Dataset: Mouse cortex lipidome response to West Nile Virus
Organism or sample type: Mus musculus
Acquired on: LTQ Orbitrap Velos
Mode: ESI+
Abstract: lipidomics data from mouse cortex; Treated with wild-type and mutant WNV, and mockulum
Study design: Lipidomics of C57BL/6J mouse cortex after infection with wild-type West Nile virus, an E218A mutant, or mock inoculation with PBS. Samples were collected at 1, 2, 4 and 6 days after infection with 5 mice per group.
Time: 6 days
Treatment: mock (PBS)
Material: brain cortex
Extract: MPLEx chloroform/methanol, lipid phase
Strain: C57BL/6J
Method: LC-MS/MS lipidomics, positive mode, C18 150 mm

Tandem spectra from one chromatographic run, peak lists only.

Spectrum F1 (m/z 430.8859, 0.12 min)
m/z (Th),I(rel)
320.911,1000
318.892,508
210.909,44
208.878,118

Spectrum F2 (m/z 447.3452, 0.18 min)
m/z (Th),I(rel)
435.798,31
431.120,609
429.942,77
428.920,104
411.125,22
402.946,70
401.994,111
387.443,33
385.319,24
384.474,53
370.959,25
365.340,24
317.074,38
307.137,331
289.049,1000
149.022,128
141.048,771
83.112,59

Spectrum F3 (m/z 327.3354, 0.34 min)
m/z (Th),I(rel)
301.024,47
295.756,52
250.147,44
214.753,42
186.912,493
184.889,190
174.991,294
167.994,51
164.920,566
156.948,99
107.003,43
98.984,1000

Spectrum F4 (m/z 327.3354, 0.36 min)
m/z (Th),I(rel)
310.157,28
309.232,58
283.038,65
266.945,67
256.222,24
250.992,1000
242.944,57
241.815,53
187.074,28
184.863,27
175.138,113

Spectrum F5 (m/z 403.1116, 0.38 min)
m/z (Th),I(rel)
386.160,243
385.314,606
380.307,43
367.427,39
366.395,103
358.083,1000
356.417,38
344.763,59
341.369,97
340.233,56
328.944,98
318.848,74
317.873,70
306.884,47
305.319,64
244.217,40
240.140,46
137.046,36

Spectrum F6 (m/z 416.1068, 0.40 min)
m/z (Th),I(rel)
399.329,229
398.291,260
388.342,40
371.301,1000
358.957,191
355.703,46
353.144,181
332.898,51
331.955,151
330.860,230
328.987,39
314.987,149
302.765,59
295.224,75
284.836,46
275.228,38
260.818,51
130.074,47

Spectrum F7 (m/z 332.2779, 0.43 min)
m/z (Th),I(rel)
323.814,57
290.247,1000
266.898,127
248.200,136
206.976,62
184.891,53
172.941,56
128.953,527
107.967,102

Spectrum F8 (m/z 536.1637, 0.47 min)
m/z (Th),I(rel)
415.035,420
359.027,146
355.069,20
344.975,235
341.017,68
326.962,34
299.061,1000
281.050,665
239.094,63
225.043,22
223.063,95
221.083,98
167.055,162
149.044,557
128.952,24

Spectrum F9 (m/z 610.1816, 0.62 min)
m/z (Th),I(rel)
425.326,51
418.994,67
415.035,86
400.984,88
355.069,1000
344.976,45
299.061,163
285.009,286
281.050,116
239.094,154
221.084,254
167.055,59
149.045,153

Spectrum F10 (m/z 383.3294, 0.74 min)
m/z (Th),I(rel)
365.408,1000
347.755,100
340.018,89
339.058,88
338.361,180
320.326,65
295.103,54
285.225,53
281.051,52
271.161,108
267.301,67
247.193,344
238.990,62
233.159,53
229.251,110
175.021,74
163.153,89
107.054,59

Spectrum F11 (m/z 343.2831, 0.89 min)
m/z (Th),I(rel)
326.185,260
325.145,855
315.332,93
301.072,97
299.295,175
298.330,602
297.125,129
285.005,125
282.290,90
258.787,105
243.055,670
240.285,189
231.172,1000
203.220,147
157.052,136
142.935,74
119.140,546
101.089,97

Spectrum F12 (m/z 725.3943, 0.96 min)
m/z (Th),I(rel)
708.383,306
707.324,660
680.805,97
667.824,178
664.541,122
662.597,109
661.634,98
650.918,161
639.441,303
637.608,101
627.618,302
626.438,147
620.373,162
588.368,121
540.471,126
465.697,106
351.362,1000
340.054,150

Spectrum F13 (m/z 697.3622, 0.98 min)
m/z (Th),I(rel)
680.486,1000
679.870,178
679.033,263
675.478,101
653.718,155
652.391,158
640.038,102
638.817,146
634.268,108
623.211,143
609.511,144
607.132,117
599.446,176
556.461,112
529.793,88
512.388,420
340.166,133
323.389,637

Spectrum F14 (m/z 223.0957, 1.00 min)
m/z (Th),I(rel)
207.128,120
205.071,511
195.151,38
187.176,68
181.859,21
181.024,25
178.993,91
177.028,1000
167.055,30
164.986,47

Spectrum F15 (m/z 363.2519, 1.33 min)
m/z (Th),I(rel)
346.056,72
344.978,139
327.079,29
318.916,65
265.142,173
247.026,1000
233.086,24
148.946,196

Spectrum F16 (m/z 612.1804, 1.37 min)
m/z (Th),I(rel)
595.207,96
594.100,39
590.289,27
579.237,70
567.567,37
549.389,29
526.834,55
505.202,28
491.257,28
427.349,65
383.452,51
373.132,85
371.059,58
357.060,1000
356.084,372
355.062,596
266.913,26
223.132,27

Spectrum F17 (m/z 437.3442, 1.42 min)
m/z (Th),I(rel)
418.883,143
393.074,67
392.282,969
384.100,37
375.001,67
374.298,56
369.153,44
363.172,32
352.888,48
339.110,54
338.272,32
327.033,105
324.876,1000
322.978,638
270.340,48
212.825,37
193.067,29
175.016,36

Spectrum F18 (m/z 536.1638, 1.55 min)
m/z (Th),I(rel)
503.106,26
415.035,421
359.028,144
355.070,22
344.975,216
341.016,87
326.963,27
299.061,1000
283.025,20
281.050,595
239.094,52
225.043,42
223.063,71
221.083,129
167.055,140
149.044,561

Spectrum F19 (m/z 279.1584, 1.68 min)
m/z (Th),I(rel)
277.115,25
262.105,131
261.198,523
244.261,23
243.184,48
238.036,34
223.175,35
221.158,25
205.097,1000
203.808,29
200.818,35
197.115,24
191.206,59
182.119,20
179.098,29
166.933,109
149.053,214
135.097,38

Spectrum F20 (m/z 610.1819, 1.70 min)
m/z (Th),I(rel)
425.321,37
418.994,46
415.036,89
400.983,103
355.069,1000
344.975,39
299.061,184
285.009,341
281.050,131
239.094,160
221.084,288
167.055,46
149.044,170

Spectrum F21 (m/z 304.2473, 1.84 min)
m/z (Th),I(rel)
287.957,89
287.158,1000
286.226,833
276.950,132
263.033,207
260.817,236
259.782,320
258.729,124
248.047,178
242.044,82
230.265,192
216.978,120
215.902,75
170.187,109
161.083,124
113.039,55
111.097,107
67.942,59

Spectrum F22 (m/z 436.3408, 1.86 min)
m/z (Th),I(rel)
363.220,47
270.289,63
249.979,44
235.219,47
217.895,47
212.946,143
210.948,281
148.060,48
128.953,154
120.017,62
98.984,1000

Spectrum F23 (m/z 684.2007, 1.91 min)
m/z (Th),I(rel)
603.243,60
522.637,73
429.087,387
418.995,56
418.828,58
400.985,120
359.027,1000
355.069,542
341.016,551
299.061,113
285.009,172
281.051,134
239.095,122
233.795,56
225.042,262
221.083,378
157.075,52
149.044,306

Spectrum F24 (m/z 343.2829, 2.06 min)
m/z (Th),I(rel)
326.086,358
325.065,759
306.978,124
302.050,182
300.977,140
300.345,103
298.975,417
298.188,862
287.283,82
284.898,184
269.217,175
243.092,616
240.205,274
231.199,1000
225.192,119
185.202,99
169.165,99
119.090,681

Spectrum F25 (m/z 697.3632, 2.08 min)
m/z (Th),I(rel)
681.639,145
680.535,616
679.798,733
678.779,466
669.952,166
652.655,234
636.191,110
633.866,194
612.521,102
611.705,116
608.457,167
600.006,122
599.393,431
589.848,119
578.254,261
512.310,269
339.950,393
323.291,1000

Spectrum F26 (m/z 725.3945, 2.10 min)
m/z (Th),I(rel)
708.214,727
706.992,325
695.959,141
693.922,126
689.597,118
682.145,270
681.078,150
640.404,104
639.419,336
638.414,116
627.657,337
626.707,209
540.629,273
522.428,125
465.345,176
364.220,136
351.344,1000
333.341,103

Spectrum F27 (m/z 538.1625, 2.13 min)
m/z (Th),I(rel)
521.167,1000
520.236,72
505.143,489
492.803,28
475.027,24
283.046,60
282.159,47
281.100,104

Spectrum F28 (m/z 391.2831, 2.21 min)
m/z (Th),I(rel)
279.073,1000
261.098,203
166.965,161
148.959,927
113.051,319

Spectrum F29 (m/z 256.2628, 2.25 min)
m/z (Th),I(rel)
239.152,951
238.223,1000
228.079,48
221.098,29
215.952,108
215.119,119
212.184,64
211.006,79
200.186,29
199.134,25
195.970,148
182.999,41
178.184,88
164.868,41
164.172,54
140.141,31
102.082,68
97.968,43

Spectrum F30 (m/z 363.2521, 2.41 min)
m/z (Th),I(rel)
345.859,49
344.812,76
318.929,25
318.002,27
265.140,162
247.075,1000
149.051,228

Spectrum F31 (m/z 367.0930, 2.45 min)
m/z (Th),I(rel)
350.292,44
349.326,107
340.076,286
323.993,22
322.881,42
321.861,129
309.107,1000
305.979,32
294.272,21
279.113,32
265.299,45
263.136,23
241.142,21
233.036,59
175.159,42
117.140,36

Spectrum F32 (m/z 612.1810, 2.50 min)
m/z (Th),I(rel)
595.257,113
594.285,57
579.177,94
556.429,41
551.886,37
549.213,36
527.902,29
527.059,28
505.183,36
427.349,30
383.385,34
373.071,87
357.735,31
357.107,1000
356.133,359
355.052,492
283.072,40
221.058,42

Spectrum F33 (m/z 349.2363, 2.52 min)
m/z (Th),I(rel)
332.141,186
331.278,176
305.056,84
304.188,127
289.050,82
286.867,153
285.059,58
264.982,334
251.270,87
247.099,1000
244.938,81
233.138,935
221.063,63
204.946,50
169.057,73
149.025,620
128.957,126
99.051,219

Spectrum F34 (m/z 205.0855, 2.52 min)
m/z (Th),I(rel)
205.087,130
187.110,66
164.920,1000
164.001,62
159.117,33
153.185,36
149.132,41
135.116,56
104.945,29
97.002,24

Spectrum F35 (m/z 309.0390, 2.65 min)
m/z (Th),I(rel)
291.249,190
263.996,680
253.188,27
251.054,36
245.998,96
245.304,20
241.240,25
233.197,68
211.006,60
202.093,35
189.064,152
175.002,58
165.932,1000
163.040,22
117.064,63

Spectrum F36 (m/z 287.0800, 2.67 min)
m/z (Th),I(rel)
270.242,65
269.172,177
243.070,32
242.226,55
229.067,74
227.151,35
224.932,29
215.035,20
203.104,20
187.090,71
177.038,1000
161.062,27
117.160,88

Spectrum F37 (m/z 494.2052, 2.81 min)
m/z (Th),I(rel)
449.147,403
393.085,1000
337.023,103
330.116,25
227.176,23
172.942,27
154.001,29
143.928,31
101.057,26
97.963,24

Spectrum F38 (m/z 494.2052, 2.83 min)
m/z (Th),I(rel)
486.110,50
477.259,23
476.354,132
475.550,33
459.313,37
458.293,21
449.130,1000
436.296,55
338.362,259
337.686,30

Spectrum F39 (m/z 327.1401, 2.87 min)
m/z (Th),I(rel)
310.216,105
309.249,603
299.286,55
291.310,98
283.325,64
282.128,60
269.160,163
264.961,33
251.064,1000
242.105,38
239.201,85
221.143,59
188.112,37
177.171,72
175.032,88
170.124,56
154.108,43
133.080,70

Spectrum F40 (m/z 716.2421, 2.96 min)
m/z (Th),I(rel)
708.103,332
707.413,61
699.560,227
698.526,247
697.782,56
693.955,58
684.947,51
671.510,126
670.362,63
643.373,115
642.312,117
635.448,95
618.323,82
563.224,65
531.482,88
505.355,71
465.436,60
268.089,1000

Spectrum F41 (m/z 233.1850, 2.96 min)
m/z (Th),I(rel)
233.188,1000
215.144,219
205.085,132
197.135,106
187.112,116
187.075,108
180.110,105
173.132,113
170.117,150
107.085,119

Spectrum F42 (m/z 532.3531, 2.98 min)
m/z (Th),I(rel)
487.296,30
431.234,246
375.171,1000
319.109,160

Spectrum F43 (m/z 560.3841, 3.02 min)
m/z (Th),I(rel)
551.925,160
543.352,1000
542.506,498
541.753,133
525.407,59
515.346,125
514.548,61
504.405,65
502.338,43
497.430,132
496.704,43
487.300,44
486.236,38
479.238,42
452.420,46
355.346,36
292.099,81
291.054,121

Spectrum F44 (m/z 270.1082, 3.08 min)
m/z (Th),I(rel)
270.108,255
138.068,111
138.063,100
137.065,309
136.061,1000

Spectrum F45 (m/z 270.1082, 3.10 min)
m/z (Th),I(rel)
253.199,21
252.096,55
138.019,236
136.995,527
135.988,1000

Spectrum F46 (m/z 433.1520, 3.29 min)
m/z (Th),I(rel)
424.954,68
416.274,829
415.198,425
397.253,49
390.216,96
377.184,454
374.191,34
373.113,95
322.891,564
320.895,1000
318.866,110
284.193,54
279.122,99
245.102,85
226.216,36
215.053,71
211.007,47
208.900,73

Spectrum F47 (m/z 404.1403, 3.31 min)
m/z (Th),I(rel)
385.953,176
372.259,173
334.692,156
268.101,434
233.166,205
229.137,259
221.110,1000
207.197,158
166.928,142
137.045,271
102.037,561

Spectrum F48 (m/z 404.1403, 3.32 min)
m/z (Th),I(rel)
387.222,401
386.240,1000
385.357,398
372.248,107
371.293,106
368.358,164
366.202,63
360.381,77
359.216,151
358.400,60
357.240,76
346.214,73
334.281,82
268.088,198
242.112,105
233.193,164
229.222,134
221.077,263

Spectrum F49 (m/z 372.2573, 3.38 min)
m/z (Th),I(rel)
356.067,64
355.084,28
354.199,63
340.226,104
337.201,27
327.126,1000
325.815,52
312.078,77
291.035,56
290.084,202
284.135,78
268.876,80
239.112,31
231.150,30
210.964,31
208.066,31
172.008,32
171.188,35

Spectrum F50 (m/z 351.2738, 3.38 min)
m/z (Th),I(rel)
351.275,971
334.248,101
202.991,63
194.115,29
186.995,452
120.966,46
104.992,1000

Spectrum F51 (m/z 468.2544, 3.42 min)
m/z (Th),I(rel)
451.205,355
450.440,598
437.269,116
436.237,249
435.363,158
423.999,209
421.299,190
408.132,120
407.088,124
402.029,182
387.036,427
385.982,1000
371.966,124
356.071,119
329.211,131
320.012,207
267.311,144
248.120,180

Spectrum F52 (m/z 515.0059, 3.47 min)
m/z (Th),I(rel)
506.405,251
498.252,731
497.286,1000
485.298,222
470.909,660
457.020,423
452.945,423
441.470,300
439.071,242
432.957,353
427.236,370
424.297,250
402.752,214
386.341,277
379.191,222
367.151,294
311.132,485
247.961,265

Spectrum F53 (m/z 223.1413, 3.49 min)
m/z (Th),I(rel)
223.142,1000
209.011,39
207.148,63
207.033,25
206.117,66
182.891,25
181.087,19
173.966,18
165.053,52
164.798,22
150.008,20
139.075,34
121.064,25

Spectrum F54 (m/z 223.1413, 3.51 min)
m/z (Th),I(rel)
207.001,466
206.089,27
205.178,884
195.152,104
187.085,61
181.099,58
177.034,1000
176.211,27
175.180,53
167.097,43
153.135,49
128.917,33
121.059,44
111.124,54

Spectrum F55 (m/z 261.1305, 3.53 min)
m/z (Th),I(rel)
244.273,110
243.187,1000
229.022,92
217.025,415
216.199,192
208.187,139
201.198,117
193.062,57
191.125,138
184.164,108
172.150,75
161.143,104
159.101,64
155.055,109
149.111,59
147.096,65
121.140,91
117.040,76

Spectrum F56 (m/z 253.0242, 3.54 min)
m/z (Th),I(rel)
236.217,57
235.101,1000
233.016,57
225.193,69
217.225,235
197.185,230
195.143,186
193.102,42
185.184,66
177.043,65
175.998,42
165.148,52
163.010,55
153.174,79
147.091,60
137.127,46
135.097,73
126.980,60

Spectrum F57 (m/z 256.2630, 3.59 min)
m/z (Th),I(rel)
240.064,38
239.188,314
238.274,1000
228.157,30
224.218,119
221.127,76
220.217,75
214.231,39
211.083,29
196.061,103
193.227,60
180.229,27
172.220,46
169.067,34
160.047,84
124.937,33
97.078,32
74.041,25

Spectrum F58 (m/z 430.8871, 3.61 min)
m/z (Th),I(rel)
413.048,23
320.882,1000
318.903,503
210.898,64
208.972,125

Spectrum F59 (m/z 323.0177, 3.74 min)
m/z (Th),I(rel)
306.178,76
305.069,1000
287.343,45
278.784,61
278.024,113
260.302,81
259.165,57
254.088,35
251.204,80
245.069,69
235.198,46
212.992,42
210.913,573
207.132,92
202.952,34
141.056,40
138.093,71
136.949,67

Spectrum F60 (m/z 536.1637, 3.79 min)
m/z (Th),I(rel)
415.035,411
359.027,165
344.975,194
341.018,81
326.964,28
299.061,1000
283.033,20
281.050,670
239.094,64
225.043,33
223.063,85
221.083,105
167.055,160
149.044,513
